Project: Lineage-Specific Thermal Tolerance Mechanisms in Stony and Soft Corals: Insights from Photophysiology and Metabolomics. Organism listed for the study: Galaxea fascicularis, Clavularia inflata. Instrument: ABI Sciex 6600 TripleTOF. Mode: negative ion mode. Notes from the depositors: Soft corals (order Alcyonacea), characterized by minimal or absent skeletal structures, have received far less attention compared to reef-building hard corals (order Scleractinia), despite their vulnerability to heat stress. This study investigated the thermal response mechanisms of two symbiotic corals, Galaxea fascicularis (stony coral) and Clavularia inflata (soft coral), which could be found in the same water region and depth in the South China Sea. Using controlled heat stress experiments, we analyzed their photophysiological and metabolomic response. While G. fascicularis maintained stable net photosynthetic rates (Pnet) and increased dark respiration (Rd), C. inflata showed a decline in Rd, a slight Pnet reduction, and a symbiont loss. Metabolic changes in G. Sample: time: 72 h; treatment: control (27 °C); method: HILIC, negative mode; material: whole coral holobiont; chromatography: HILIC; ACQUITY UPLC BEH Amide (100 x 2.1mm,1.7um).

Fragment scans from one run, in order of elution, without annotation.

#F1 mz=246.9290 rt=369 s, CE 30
59.015;100
100.979;7
166.943;22
206.940;24

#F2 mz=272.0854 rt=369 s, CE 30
145.062;100

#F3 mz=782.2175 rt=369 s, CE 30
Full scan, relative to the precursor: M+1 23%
61.989;68
719.210;23
722.243;100

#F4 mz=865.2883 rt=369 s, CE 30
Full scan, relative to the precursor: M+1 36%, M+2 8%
719.225;100

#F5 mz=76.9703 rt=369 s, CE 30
59.969;100
76.972;35

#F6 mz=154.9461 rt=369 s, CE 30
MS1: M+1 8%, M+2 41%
59.014;100
76.971;5

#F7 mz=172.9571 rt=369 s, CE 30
76.969;7
136.938;100
154.942;8

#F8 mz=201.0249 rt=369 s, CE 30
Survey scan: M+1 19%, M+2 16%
59.014;100

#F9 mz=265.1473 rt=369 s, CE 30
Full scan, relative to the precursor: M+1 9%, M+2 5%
59.014;10
79.955;16
96.959;100
100.973;56
138.930;21
167.040;17
182.921;42
265.143;87

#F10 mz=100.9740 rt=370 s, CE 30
56.984;26
56.997;35
60.994;100

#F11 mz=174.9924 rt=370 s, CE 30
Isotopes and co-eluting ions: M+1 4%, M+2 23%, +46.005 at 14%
59.014;100
138.940;19

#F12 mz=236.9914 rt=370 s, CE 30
116.923;6
116.933;18
134.955;7
158.951;14
158.959;100

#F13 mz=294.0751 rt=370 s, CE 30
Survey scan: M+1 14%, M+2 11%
97.025;18
109.031;26
136.987;14
136.996;14
236.023;80
277.041;41
294.076;100

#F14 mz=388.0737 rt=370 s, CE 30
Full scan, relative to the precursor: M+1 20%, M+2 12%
57.047;6
95.061;6
122.071;13
148.001;10
195.066;100
195.089;8
198.035;7
221.060;14
241.073;39
241.092;26

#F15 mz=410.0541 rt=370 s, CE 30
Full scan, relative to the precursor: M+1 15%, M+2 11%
128.007;16
245.045;17
277.015;100
295.025;19

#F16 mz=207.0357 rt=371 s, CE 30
82.967;8
100.977;100
122.956;28
127.050;9
167.042;43

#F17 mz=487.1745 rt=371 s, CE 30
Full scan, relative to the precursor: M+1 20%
127.050;17
145.060;100
179.059;4

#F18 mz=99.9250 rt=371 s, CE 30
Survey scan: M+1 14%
60.019;39
99.926;100

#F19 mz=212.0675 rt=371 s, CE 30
41.999;42
111.022;43
151.050;100

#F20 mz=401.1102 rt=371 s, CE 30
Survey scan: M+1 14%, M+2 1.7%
73.031;17
101.024;5
113.023;63
139.041;12
159.030;44
161.038;44
197.091;35
241.075;100
241.087;35
294.908;85

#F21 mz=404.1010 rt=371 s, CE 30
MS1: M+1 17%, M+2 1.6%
61.989;100

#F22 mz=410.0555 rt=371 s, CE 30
128.012;11
145.059;48
167.051;32
250.001;16
277.019;100
277.037;25
295.024;34

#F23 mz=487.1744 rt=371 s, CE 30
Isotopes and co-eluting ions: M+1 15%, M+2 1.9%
89.025;5
119.035;9
127.053;8
145.063;100
161.043;13
221.073;7

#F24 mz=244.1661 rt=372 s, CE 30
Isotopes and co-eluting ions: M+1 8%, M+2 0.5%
46.998;100

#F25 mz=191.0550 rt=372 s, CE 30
71.011;100

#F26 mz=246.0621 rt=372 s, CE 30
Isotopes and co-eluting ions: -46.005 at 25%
74.025;100
96.080;25

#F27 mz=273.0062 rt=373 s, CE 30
59.015;6
82.972;15
127.051;18
167.044;52
188.939;100

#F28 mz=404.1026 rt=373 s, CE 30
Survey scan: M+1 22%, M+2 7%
61.989;100

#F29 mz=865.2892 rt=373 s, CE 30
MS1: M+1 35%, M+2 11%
719.207;21
719.231;100
719.263;10
865.294;23

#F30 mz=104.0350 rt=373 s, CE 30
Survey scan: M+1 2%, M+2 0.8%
74.023;100

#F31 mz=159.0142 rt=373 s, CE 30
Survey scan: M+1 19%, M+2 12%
59.014;100

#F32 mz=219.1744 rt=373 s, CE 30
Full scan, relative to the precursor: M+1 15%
59.017;16
200.996;48
219.174;100

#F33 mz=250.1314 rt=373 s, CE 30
127.051;100
145.065;19

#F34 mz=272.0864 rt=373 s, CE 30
74.029;7
104.038;30
109.043;20
127.048;34
145.062;100

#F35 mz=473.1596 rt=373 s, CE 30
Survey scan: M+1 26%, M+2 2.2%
89.020;16
101.025;9
113.040;20
114.019;4
115.034;6
119.030;8
131.045;100
143.034;5
221.068;13

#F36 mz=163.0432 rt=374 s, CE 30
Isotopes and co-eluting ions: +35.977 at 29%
59.017;100

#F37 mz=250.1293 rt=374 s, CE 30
71.018;37
127.051;50
128.037;100

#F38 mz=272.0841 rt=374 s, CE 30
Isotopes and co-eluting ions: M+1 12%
104.034;62
109.040;14
127.049;48
128.030;15
145.060;100

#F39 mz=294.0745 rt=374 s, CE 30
97.027;32
236.025;100

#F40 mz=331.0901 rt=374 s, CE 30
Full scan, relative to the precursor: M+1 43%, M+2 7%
128.037;13
145.063;100
167.041;14

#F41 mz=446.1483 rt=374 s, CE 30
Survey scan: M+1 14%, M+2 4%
74.024;29
89.031;32
104.030;34
104.040;34
221.056;100

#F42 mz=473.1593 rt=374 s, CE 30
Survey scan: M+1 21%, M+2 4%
101.022;8
113.034;5
131.045;100
161.047;9
179.052;7
221.059;10
366.892;16

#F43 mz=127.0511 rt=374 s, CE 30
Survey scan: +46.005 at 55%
41.999;100

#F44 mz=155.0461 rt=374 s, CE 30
59.014;100
136.937;4

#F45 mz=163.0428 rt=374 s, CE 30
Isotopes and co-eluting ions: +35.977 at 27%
41.004;15
59.012;55
59.017;100

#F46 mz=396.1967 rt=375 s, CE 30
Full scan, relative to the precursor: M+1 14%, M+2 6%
145.063;100

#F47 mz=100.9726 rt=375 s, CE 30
56.985;100
60.993;15

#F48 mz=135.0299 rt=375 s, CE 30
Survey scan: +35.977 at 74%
41.004;11
59.016;13
76.968;74
116.950;100

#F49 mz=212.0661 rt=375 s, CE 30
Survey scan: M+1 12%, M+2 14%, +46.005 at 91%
111.022;100

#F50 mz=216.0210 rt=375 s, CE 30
61.989;100
95.026;23
97.028;8
114.019;41
123.006;26
131.050;13

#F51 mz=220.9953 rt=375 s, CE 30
59.014;100
71.014;8

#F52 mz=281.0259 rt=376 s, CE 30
59.014;100
70.030;44
70.994;29
131.049;60

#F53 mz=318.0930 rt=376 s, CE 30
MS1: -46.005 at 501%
60.993;16
78.959;30
96.972;4
125.000;18
152.999;16
171.004;100
181.024;13
182.057;7
197.018;20

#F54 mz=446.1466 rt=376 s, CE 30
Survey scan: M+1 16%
61.987;5
71.014;5
101.025;23
104.036;100

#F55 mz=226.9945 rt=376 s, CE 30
59.014;72
84.045;9
127.048;12
151.009;13
166.040;100

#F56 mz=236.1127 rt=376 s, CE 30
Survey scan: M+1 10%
61.990;100

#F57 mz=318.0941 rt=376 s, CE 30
60.993;17
78.959;80
122.985;8
125.000;60
152.996;56
171.006;100
182.055;34
197.019;56
241.066;4

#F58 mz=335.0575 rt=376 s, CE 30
59.015;34
82.961;51
188.943;100
294.902;58

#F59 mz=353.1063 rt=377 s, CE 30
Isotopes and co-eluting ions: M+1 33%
59.015;100
101.022;65
188.942;45

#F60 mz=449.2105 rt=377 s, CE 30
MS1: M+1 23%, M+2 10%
128.036;37
164.074;100
275.111;22
284.135;44
